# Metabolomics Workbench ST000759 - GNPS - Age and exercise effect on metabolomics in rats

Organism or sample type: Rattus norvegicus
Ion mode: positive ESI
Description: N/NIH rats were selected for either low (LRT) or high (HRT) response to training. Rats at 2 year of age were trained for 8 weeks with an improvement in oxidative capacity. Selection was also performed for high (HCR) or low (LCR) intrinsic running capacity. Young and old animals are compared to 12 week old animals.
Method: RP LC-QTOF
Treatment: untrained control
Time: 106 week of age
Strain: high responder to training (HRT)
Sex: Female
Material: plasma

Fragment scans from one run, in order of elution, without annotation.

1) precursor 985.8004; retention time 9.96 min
m/e = 59.063,640.517,900.702,925.707,927.729,985.791
Rel. Int. = 2,2,61,9,4,100

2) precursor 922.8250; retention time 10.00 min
m/e = 337.273,339.286,574.488,575.499,576.504,577.507,599.500,600.504,601.512,602.519,603.523,621.487,622.488,623.494,624.502,625.507,627.522,648.504,649.508,651.524,887.733,905.746
Rel. Int. = 8,8,10,45,87,78,10,22,49,90,89,9,28,44,35,49,9,19,31,11,9,100

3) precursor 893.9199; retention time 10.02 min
m/e = 88.114,549.485,575.374,575.509,576.378,577.514,578.516,580.546,592.501,594.495,594.542,621.488,828.662,858.697,858.729,876.703,876.730,876.765,877.737,893.928
Rel. Int. = 37,100,31,32,23,36,20,23,36,23,23,21,46,38,31,24,21,76,49,26

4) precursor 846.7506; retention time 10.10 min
m/e = 237.221,263.236,311.258,313.273,547.468,549.483,573.483,575.498,577.512,601.514,603.530,811.712,829.722,844.047,846.747
Rel. Int. = 4,10,4,4,72,89,88,100,5,61,5,7,42,6,76

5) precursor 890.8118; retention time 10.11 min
m/e = 88.114,575.502,577.516,603.534,873.737,890.806
Rel. Int. = 31,4,12,2,4,100

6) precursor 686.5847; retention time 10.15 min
m/e = 147.115,149.134,257.228,365.324,367.334,369.352,686.579
Rel. Int. = 4,3,3,4,100,23,56

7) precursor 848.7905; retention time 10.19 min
m/e = 547.465,548.474,549.485,550.489,551.497,552.504,553.508,573.486,574.489,575.497,576.504,577.512,578.520,579.524,602.520,603.527,813.717,831.731
Rel. Int. = 3,7,46,19,36,18,18,13,46,100,21,51,4,5,5,13,5,18

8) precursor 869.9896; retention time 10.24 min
m/e = 88.113,599.508,782.571,851.745,852.715
Rel. Int. = 19,9,100,10,5

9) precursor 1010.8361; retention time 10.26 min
m/e = 102.129,103.131,429.372,445.365,905.843,927.743,928.734
Rel. Int. = 16,4,12,5,3,5,100

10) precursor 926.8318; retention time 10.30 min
m/e = 314.259,575.500,576.505,577.511,578.521,579.523,580.526,601.513,602.521,603.526,604.536,605.539,625.515,626.519,627.525,628.536,629.540,651.532,652.535,653.539,891.769,909.779
Rel. Int. = 6,10,28,37,35,36,6,7,12,15,8,8,11,34,45,21,27,10,38,48,9,100

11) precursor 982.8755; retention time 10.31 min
m/e = 88.113,100.113,102.129,965.735,982.874
Rel. Int. = 1,1,23,1,100

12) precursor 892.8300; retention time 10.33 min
m/e = 88.113,576.507,577.516,827.666,832.752,857.709,892.824
Rel. Int. = 26,1,4,1,1,1,100
